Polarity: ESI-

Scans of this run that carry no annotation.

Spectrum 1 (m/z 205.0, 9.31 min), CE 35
m/z (Th) = 110.9 111.9 143.0 172.9 174.0
Height = 0.906 0.045 0.102 1.000 0.038

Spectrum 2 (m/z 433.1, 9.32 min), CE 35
m/z (Th) = 191.0 205.1 368.9 400.9 402.0
Height = 0.045 0.351 0.062 1.000 0.119

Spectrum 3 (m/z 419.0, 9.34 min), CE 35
m/z (Th) = 190.9 191.9 386.8 400.9
Height = 1.000 0.057 0.271 0.047

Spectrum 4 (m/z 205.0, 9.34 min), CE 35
m/z (Th) = 110.9 111.9 143.0 172.9 174.0
Height = 1.000 0.050 0.098 0.953 0.049

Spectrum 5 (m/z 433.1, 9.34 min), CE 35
m/z (Th) = 205.0 226.9 368.9 400.9 401.9
Height = 0.361 0.033 0.056 1.000 0.131

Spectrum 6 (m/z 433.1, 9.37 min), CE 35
m/z (Th) = 204.9 205.9 226.9 369.0 400.9 402.0
Height = 0.370 0.032 0.038 0.073 1.000 0.125

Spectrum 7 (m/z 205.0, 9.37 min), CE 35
m/z (Th) = 110.9 112.0 142.9 172.9 174.0
Height = 1.000 0.055 0.106 0.993 0.042

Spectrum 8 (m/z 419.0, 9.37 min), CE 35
m/z (Th) = 190.9 192.0 386.9 400.8
Height = 1.000 0.046 0.217 0.053

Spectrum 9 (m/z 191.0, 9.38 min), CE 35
m/z (Th) = 110.9 112.0 172.9
Height = 1.000 0.063 0.197

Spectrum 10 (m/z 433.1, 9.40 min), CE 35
m/z (Th) = 172.9 205.0 206.0 227.0 369.0 400.8 402.0
Height = 0.036 0.399 0.031 0.032 0.046 1.000 0.116

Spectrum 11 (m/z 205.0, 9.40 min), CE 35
m/z (Th) = 110.9 111.9 142.9 172.8 173.9
Height = 1.000 0.039 0.083 0.941 0.052

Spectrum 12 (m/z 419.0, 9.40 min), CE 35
m/z (Th) = 190.9 192.0 386.9 400.8
Height = 1.000 0.040 0.209 0.056

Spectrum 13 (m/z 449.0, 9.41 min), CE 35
m/z (Th) = 173.0 205.0 206.1 257.9 301.9 330.9 344.9 345.8 384.9 402.2 403.0 405.8 416.8 417.9 431.9
Height = 0.053 0.750 0.053 0.051 0.041 0.095 0.038 0.056 0.060 0.060 0.104 0.049 1.000 0.214 0.048

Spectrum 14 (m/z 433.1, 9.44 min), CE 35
m/z (Th) = 172.9 205.0 206.0 368.9 400.9 402.0
Height = 0.035 0.421 0.032 0.053 1.000 0.123

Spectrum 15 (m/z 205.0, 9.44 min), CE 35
m/z (Th) = 110.9 112.0 143.0 172.9 174.0
Height = 0.943 0.067 0.093 1.000 0.056

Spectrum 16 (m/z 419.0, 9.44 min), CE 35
m/z (Th) = 190.9 191.9 386.9 400.8
Height = 1.000 0.057 0.202 0.052

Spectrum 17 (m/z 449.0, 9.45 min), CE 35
m/z (Th) = 173.0 191.1 204.9 206.0 258.0 301.9 330.8 344.9 345.9 384.9 387.0 402.1 403.0 405.8 414.9 416.8 417.8
Height = 0.055 0.030 0.777 0.064 0.055 0.038 0.071 0.044 0.061 0.050 0.032 0.062 0.313 0.052 0.048 1.000 0.120

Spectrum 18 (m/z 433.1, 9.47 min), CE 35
m/z (Th) = 172.9 205.0 206.0 226.8 369.0 400.9 402.0 414.9
Height = 0.043 0.524 0.041 0.036 0.050 1.000 0.120 0.036

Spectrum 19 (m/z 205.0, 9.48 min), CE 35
m/z (Th) = 111.0 112.1 142.9 173.0 174.0
Height = 0.842 0.070 0.103 1.000 0.060

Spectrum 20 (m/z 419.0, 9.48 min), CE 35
m/z (Th) = 191.0 192.1 386.8 400.9
Height = 1.000 0.044 0.212 0.059

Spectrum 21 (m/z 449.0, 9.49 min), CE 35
m/z (Th) = 173.0 205.0 206.1 257.8 301.6 330.9 345.9 384.8 402.1 403.0 405.9 414.9 416.8 417.9 431.9
Height = 0.057 0.777 0.061 0.046 0.039 0.064 0.040 0.059 0.048 0.599 0.048 0.046 1.000 0.111 0.043

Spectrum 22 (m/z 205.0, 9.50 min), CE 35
m/z (Th) = 110.9 112.0 142.9 172.9 173.9
Height = 0.930 0.045 0.094 1.000 0.040

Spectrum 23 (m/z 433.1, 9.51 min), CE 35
m/z (Th) = 173.0 204.9 206.0 226.9 368.9 400.8 401.8 414.8
Height = 0.050 0.508 0.034 0.033 0.052 1.000 0.124 0.034

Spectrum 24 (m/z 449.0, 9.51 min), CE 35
m/z (Th) = 173.0 190.9 204.9 206.0 301.8 330.8 345.0 345.9 384.8 402.1 403.0 405.8 414.9 416.1 416.8 417.9 431.9
Height = 0.087 0.030 0.962 0.077 0.063 0.122 0.056 0.089 0.060 0.063 0.835 0.051 0.032 0.190 1.000 0.166 0.057

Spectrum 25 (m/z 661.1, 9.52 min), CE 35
m/z (Th) = 422.9 433.0 454.9 456.0 599.3 600.3 601.3
Height = 0.040 0.053 1.000 0.052 0.561 0.179 0.067

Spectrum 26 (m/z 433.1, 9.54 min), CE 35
m/z (Th) = 173.0 205.1 206.1 226.9 369.0 400.9 402.0 415.0
Height = 0.053 0.557 0.043 0.032 0.045 1.000 0.112 0.035

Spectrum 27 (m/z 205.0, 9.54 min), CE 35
m/z (Th) = 110.9 112.0 143.1 172.9 174.0
Height = 0.978 0.052 0.079 1.000 0.048

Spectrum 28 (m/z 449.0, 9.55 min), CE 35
m/z (Th) = 172.9 205.0 206.1 257.8 301.8 330.8 345.2 345.9 384.7 402.1 403.1 405.9 414.9 416.2 416.8 417.9 431.9
Height = 0.079 1.000 0.080 0.043 0.047 0.090 0.067 0.048 0.045 0.061 0.847 0.060 0.042 0.129 0.808 0.128 0.049

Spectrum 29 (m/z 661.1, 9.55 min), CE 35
m/z (Th) = 422.9 433.0 454.9 456.0 599.4 600.3 601.4
Height = 0.035 0.065 1.000 0.042 0.789 0.323 0.079

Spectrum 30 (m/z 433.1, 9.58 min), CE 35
m/z (Th) = 172.9 204.9 206.0 226.9 368.9 400.8 401.9
Height = 0.051 0.607 0.052 0.038 0.035 1.000 0.130

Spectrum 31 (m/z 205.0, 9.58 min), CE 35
m/z (Th) = 110.9 112.0 143.1 172.9 173.9
Height = 1.000 0.047 0.094 0.896 0.040

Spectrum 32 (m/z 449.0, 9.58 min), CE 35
m/z (Th) = 173.0 190.9 204.9 206.0 257.9 298.8 301.8 330.8 331.9 345.0 345.9 385.0 402.0 403.0 405.2 405.9 414.7 416.0 416.8 417.9 431.9
Height = 0.080 0.049 1.000 0.067 0.037 0.033 0.041 0.106 0.052 0.044 0.068 0.047 0.049 0.541 0.035 0.038 0.060 0.085 0.896 0.128 0.052

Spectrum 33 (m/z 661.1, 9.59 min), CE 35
m/z (Th) = 422.8 433.0 454.9 456.1 599.3 600.4 601.4
Height = 0.032 0.070 1.000 0.038 0.812 0.282 0.089

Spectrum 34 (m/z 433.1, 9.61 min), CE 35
m/z (Th) = 173.0 191.1 205.0 206.0 226.9 368.9 400.9 402.0 415.0
Height = 0.060 0.043 0.718 0.045 0.042 0.039 1.000 0.133 0.044

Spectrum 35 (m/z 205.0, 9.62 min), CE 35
m/z (Th) = 110.9 111.9 143.0 172.9 173.9
Height = 1.000 0.063 0.082 0.892 0.041

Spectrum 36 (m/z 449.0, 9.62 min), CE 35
m/z (Th) = 173.0 191.1 205.0 205.9 257.9 300.9 301.9 330.8 332.0 345.1 345.9 402.0 402.9 405.0 405.9 414.9 415.8 416.8 417.9 431.9
Height = 0.063 0.049 1.000 0.088 0.036 0.050 0.037 0.080 0.032 0.041 0.049 0.054 0.367 0.031 0.046 0.037 0.055 0.790 0.125 0.054

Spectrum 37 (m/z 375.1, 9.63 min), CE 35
m/z (Th) = 111.0 173.0 204.9 205.9 342.9 343.9
Height = 0.049 0.061 1.000 0.063 0.451 0.065

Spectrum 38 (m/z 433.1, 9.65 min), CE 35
m/z (Th) = 173.0 191.0 204.9 206.0 227.0 369.0 400.8 402.0 414.9
Height = 0.054 0.039 0.827 0.055 0.046 0.031 1.000 0.128 0.045

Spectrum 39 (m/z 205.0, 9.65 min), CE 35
m/z (Th) = 111.0 111.9 143.0 172.9 173.9
Height = 1.000 0.077 0.111 0.925 0.040

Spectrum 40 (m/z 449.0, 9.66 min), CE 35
m/z (Th) = 173.0 191.0 205.0 206.1 257.9 301.7 330.8 331.9 345.0 345.9 402.0 403.0 405.1 405.8 416.1 416.8 417.9 431.9
Height = 0.050 0.033 1.000 0.068 0.034 0.033 0.085 0.038 0.060 0.048 0.074 0.185 0.044 0.055 0.088 0.578 0.085 0.038

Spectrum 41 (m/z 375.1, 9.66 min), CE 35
m/z (Th) = 110.9 173.0 205.0 206.0 342.9 344.0
Height = 0.053 0.061 1.000 0.057 0.391 0.050

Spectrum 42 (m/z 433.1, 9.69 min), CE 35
m/z (Th) = 172.9 191.1 205.0 206.0 226.8 371.0 400.9 402.0 414.9
Height = 0.073 0.051 0.900 0.084 0.038 0.033 1.000 0.125 0.047

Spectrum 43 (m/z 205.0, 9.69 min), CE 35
m/z (Th) = 110.9 112.0 143.0 172.9 174.0
Height = 1.000 0.058 0.093 0.900 0.053

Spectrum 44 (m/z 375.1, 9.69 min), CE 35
m/z (Th) = 111.0 172.9 204.9 205.9 342.9 344.0
Height = 0.076 0.066 1.000 0.071 0.335 0.046

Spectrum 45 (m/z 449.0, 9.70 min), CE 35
m/z (Th) = 173.0 191.1 205.1 206.1 258.0 279.0 331.0 331.8 345.0 345.8 390.8 402.0 403.0 405.9 415.8 416.9 417.9 431.8
Height = 0.066 0.047 1.000 0.057 0.042 0.032 0.088 0.030 0.033 0.060 0.032 0.089 0.131 0.065 0.078 0.604 0.094 0.061

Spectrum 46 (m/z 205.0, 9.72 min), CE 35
m/z (Th) = 110.9 111.9 143.0 172.8 174.0
Height = 1.000 0.065 0.111 0.847 0.065

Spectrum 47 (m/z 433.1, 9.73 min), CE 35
m/z (Th) = 172.9 191.0 205.1 206.0 347.9 400.9 402.0
Height = 0.073 0.056 1.000 0.072 0.035 0.837 0.103

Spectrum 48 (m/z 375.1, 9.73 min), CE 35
m/z (Th) = 110.9 173.0 204.9 206.0 342.9 343.9
Height = 0.068 0.050 1.000 0.058 0.275 0.039

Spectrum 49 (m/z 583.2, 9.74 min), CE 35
m/z (Th) = 172.9 205.1 362.9 377.9 397.0 413.0 434.1 435.0 435.8 448.8 463.0 492.6 513.6 535.9 536.7 537.8 544.5 564.0 565.0
Height = 0.034 1.000 0.042 0.046 0.129 0.042 0.034 0.294 0.047 0.156 0.052 0.058 0.045 0.042 0.204 0.068 0.052 0.043 0.043

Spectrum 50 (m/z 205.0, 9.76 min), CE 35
m/z (Th) = 110.9 112.0 143.1 172.9 173.9
Height = 1.000 0.040 0.093 0.811 0.038

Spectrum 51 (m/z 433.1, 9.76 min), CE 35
m/z (Th) = 173.0 191.0 204.9 206.0 347.8 396.9 400.9 402.0 414.9
Height = 0.068 0.072 1.000 0.087 0.039 0.032 0.681 0.089 0.046

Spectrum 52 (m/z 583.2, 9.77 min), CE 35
m/z (Th) = 205.1 391.8 397.0 434.9 435.9 448.3 449.2 535.8 536.8 537.7 538.7 564.9
Height = 1.000 0.035 0.079 0.224 0.035 0.040 0.058 0.064 0.065 0.036 0.049 0.050

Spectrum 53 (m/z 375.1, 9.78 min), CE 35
m/z (Th) = 110.9 172.9 205.0 206.1 328.8 342.8 344.0
Height = 0.068 0.076 1.000 0.075 0.035 0.280 0.052

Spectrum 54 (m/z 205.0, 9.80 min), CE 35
m/z (Th) = 110.9 112.0 143.0 172.8 174.0
Height = 1.000 0.062 0.095 0.838 0.038

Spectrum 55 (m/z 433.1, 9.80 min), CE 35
m/z (Th) = 173.0 191.0 204.9 205.9 226.9 347.9 370.7 400.8 402.0 414.9
Height = 0.087 0.054 1.000 0.080 0.034 0.053 0.031 0.660 0.075 0.037

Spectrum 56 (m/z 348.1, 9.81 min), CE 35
m/z (Th) = 206.9 208.0 290.9 303.1 304.0 305.0
Height = 1.000 0.050 0.203 0.057 0.979 0.084

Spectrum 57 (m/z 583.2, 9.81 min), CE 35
m/z (Th) = 173.0 204.9 362.1 362.9 376.9 403.0 435.0 448.7 449.9 464.9 468.9 485.7 499.4 503.0 513.7 535.8 536.6 537.7 538.6 549.7 564.1 573.7
Height = 0.060 1.000 0.052 0.106 0.056 0.053 0.198 0.204 0.054 0.096 0.048 0.068 0.071 0.050 0.044 0.141 0.344 0.114 0.058 0.081 0.052 0.046

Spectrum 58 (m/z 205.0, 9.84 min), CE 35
m/z (Th) = 111.0 112.0 143.0 172.8 174.0
Height = 1.000 0.055 0.092 0.806 0.038

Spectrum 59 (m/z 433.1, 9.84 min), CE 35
m/z (Th) = 173.0 191.0 205.0 206.1 226.9 348.0 348.9 364.9 400.8 402.0 414.9
Height = 0.051 0.081 1.000 0.072 0.037 0.047 0.031 0.031 0.624 0.055 0.043

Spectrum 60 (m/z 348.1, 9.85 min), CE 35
m/z (Th) = 207.0 208.1 228.9 278.9 290.9 302.9 304.0 305.0
Height = 1.000 0.063 0.036 0.037 0.230 0.045 0.947 0.093

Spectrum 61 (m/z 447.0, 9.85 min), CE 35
m/z (Th) = 173.0 205.0 205.9 362.5 378.8 380.0 388.5 389.1 402.0 403.6 414.7 415.8 429.5
Height = 0.045 1.000 0.069 0.121 0.051 0.051 0.048 0.047 0.332 0.034 0.546 0.092 0.035

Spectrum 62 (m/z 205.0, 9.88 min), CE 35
m/z (Th) = 110.9 111.9 142.9 172.8 173.9
Height = 1.000 0.049 0.094 0.732 0.040

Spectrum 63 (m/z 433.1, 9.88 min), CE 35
m/z (Th) = 172.9 191.0 204.9 206.0 227.0 347.8 348.9 370.9 400.9 401.8 414.8
Height = 0.082 0.131 1.000 0.080 0.043 0.099 0.035 0.030 0.517 0.062 0.062
